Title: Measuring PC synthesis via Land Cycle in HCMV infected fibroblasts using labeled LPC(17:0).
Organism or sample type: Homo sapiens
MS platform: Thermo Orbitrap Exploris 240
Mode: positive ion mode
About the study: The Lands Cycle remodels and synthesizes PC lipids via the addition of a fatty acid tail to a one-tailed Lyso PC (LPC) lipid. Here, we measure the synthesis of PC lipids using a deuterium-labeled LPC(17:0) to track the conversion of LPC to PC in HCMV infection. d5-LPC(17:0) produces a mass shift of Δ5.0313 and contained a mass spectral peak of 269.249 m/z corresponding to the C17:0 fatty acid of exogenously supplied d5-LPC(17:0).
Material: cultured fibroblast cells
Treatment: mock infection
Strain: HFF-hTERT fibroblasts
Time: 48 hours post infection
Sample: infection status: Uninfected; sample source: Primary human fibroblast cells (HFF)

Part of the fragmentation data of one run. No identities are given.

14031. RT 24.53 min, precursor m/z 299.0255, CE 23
62.082 (94), 75.967 (100)

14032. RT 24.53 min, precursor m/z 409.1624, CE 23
144.973 (24), 149.124 (21), 166.021 (22), 409.162 (100)

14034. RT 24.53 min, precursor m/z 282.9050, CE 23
86.966 (75), 127.059 (83), 140.826 (70), 158.858 (79), 184.031 (84), 262.052 (100)

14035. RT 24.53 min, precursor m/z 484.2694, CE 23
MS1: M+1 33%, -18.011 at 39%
55.919 (64), 59.894 (70), 61.022 (67), 94.055 (68), 113.146 (67), 126.100 (65), 349.421 (66), 389.056 (73), 484.276 (100)

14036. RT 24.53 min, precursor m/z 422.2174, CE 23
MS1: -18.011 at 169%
109.078 (96), 150.853 (80), 192.077 (100), 209.756 (99), 272.165 (90)

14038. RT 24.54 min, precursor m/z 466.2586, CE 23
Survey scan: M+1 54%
140.941 (87), 179.842 (87), 181.154 (85), 197.816 (93), 348.662 (84), 360.957 (91), 448.460 (100)

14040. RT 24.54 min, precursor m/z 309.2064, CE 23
50.010 (100), 64.083 (72), 105.063 (90), 112.977 (77), 113.079 (73), 174.200 (79), 220.204 (74)

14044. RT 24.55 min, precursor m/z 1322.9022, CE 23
156.957 (81), 239.983 (100), 505.909 (92), 598.064 (85), 634.737 (97)

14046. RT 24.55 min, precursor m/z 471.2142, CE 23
164.762 (19), 167.653 (18), 298.618 (19), 401.459 (18), 471.215 (100)

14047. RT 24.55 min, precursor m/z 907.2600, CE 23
95.040 (52), 113.919 (54), 154.113 (51), 154.148 (51), 216.065 (55), 355.071 (65), 429.088 (100), 758.891 (57), 824.584 (58)

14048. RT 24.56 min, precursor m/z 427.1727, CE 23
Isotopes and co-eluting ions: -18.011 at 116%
92.936 (21), 154.177 (18), 300.769 (19), 427.172 (100)

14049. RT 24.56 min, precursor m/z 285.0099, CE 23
57.919 (100), 94.091 (77), 126.113 (73)

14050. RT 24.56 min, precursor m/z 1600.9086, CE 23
343.386 (100), 552.827 (88), 741.429 (93), 1028.333 (86), 1245.418 (84), 1391.265 (93)

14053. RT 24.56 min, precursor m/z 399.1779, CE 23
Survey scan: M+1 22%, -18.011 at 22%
72.044 (3), 72.979 (2), 87.967 (3), 149.043 (3), 151.112 (3), 234.066 (3), 328.194 (3), 347.169 (3), 399.178 (100)

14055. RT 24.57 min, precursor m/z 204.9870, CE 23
53.007 (11), 58.019 (13), 62.991 (12), 69.982 (15), 76.983 (12), 78.011 (11), 88.978 (22), 204.987 (100)

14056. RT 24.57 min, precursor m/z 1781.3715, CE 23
175.112 (96), 187.432 (87), 1677.554 (100)

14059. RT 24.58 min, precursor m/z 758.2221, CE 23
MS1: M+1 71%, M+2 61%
149.045 (14), 167.056 (10), 221.085 (19), 225.043 (14), 239.095 (17), 281.051 (31), 299.062 (100), 341.018 (14), 355.070 (38), 359.028 (39), 415.038 (43), 429.089 (63), 503.108 (65), 758.221 (10)

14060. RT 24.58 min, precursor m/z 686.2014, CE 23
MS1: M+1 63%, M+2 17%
122.063 (21), 199.023 (21), 340.944 (18), 356.072 (26), 357.068 (49), 358.068 (33), 361.026 (31), 430.091 (100), 431.086 (95), 432.088 (86), 560.290 (21)

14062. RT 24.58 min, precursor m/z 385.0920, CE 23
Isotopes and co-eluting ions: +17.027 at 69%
52.476 (11), 54.146 (14), 129.846 (14), 135.554 (12), 235.565 (12), 247.372 (11), 342.991 (16), 385.092 (100)

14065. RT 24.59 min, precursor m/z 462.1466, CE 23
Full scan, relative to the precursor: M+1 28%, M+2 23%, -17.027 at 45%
135.837 (85), 222.199 (88), 325.778 (98), 409.374 (100)

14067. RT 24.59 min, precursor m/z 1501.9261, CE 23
168.848 (88), 241.067 (91), 310.070 (86), 352.257 (91), 404.174 (92), 904.285 (91), 1287.694 (100)

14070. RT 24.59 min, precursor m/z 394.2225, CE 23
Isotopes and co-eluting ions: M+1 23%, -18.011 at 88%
77.034 (97), 119.016 (88), 126.084 (95), 167.135 (100)

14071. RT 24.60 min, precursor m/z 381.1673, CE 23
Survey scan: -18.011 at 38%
114.709 (12), 126.166 (7), 181.858 (8), 215.658 (8), 251.647 (8), 381.167 (100)

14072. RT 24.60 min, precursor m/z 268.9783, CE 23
55.343 (72), 58.073 (100), 79.708 (71), 96.085 (74), 96.604 (87), 101.410 (75), 133.841 (73), 149.434 (73), 156.220 (76)

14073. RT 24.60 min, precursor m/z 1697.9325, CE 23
190.560 (97), 214.953 (95), 228.862 (86), 272.275 (88), 351.520 (78), 1280.073 (100), 1638.273 (98)

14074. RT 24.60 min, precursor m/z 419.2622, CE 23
52.638 (84), 61.749 (78), 62.828 (93), 75.411 (85), 80.432 (83), 156.834 (87), 168.437 (84), 197.308 (87), 212.421 (88), 244.010 (91), 350.891 (100)

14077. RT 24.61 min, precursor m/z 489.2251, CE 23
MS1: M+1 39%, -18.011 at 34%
68.937 (7), 272.176 (7), 395.669 (7), 489.226 (100)

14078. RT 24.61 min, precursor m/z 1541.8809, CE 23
216.508 (87), 243.045 (82), 308.170 (84), 313.905 (92), 325.536 (77), 377.828 (100), 439.986 (100), 478.965 (82), 961.215 (80)

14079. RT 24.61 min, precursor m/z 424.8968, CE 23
66.004 (100)

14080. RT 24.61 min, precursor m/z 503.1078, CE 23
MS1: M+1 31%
129.102 (26), 202.066 (46), 281.052 (45), 299.061 (100), 415.036 (88), 485.114 (30)
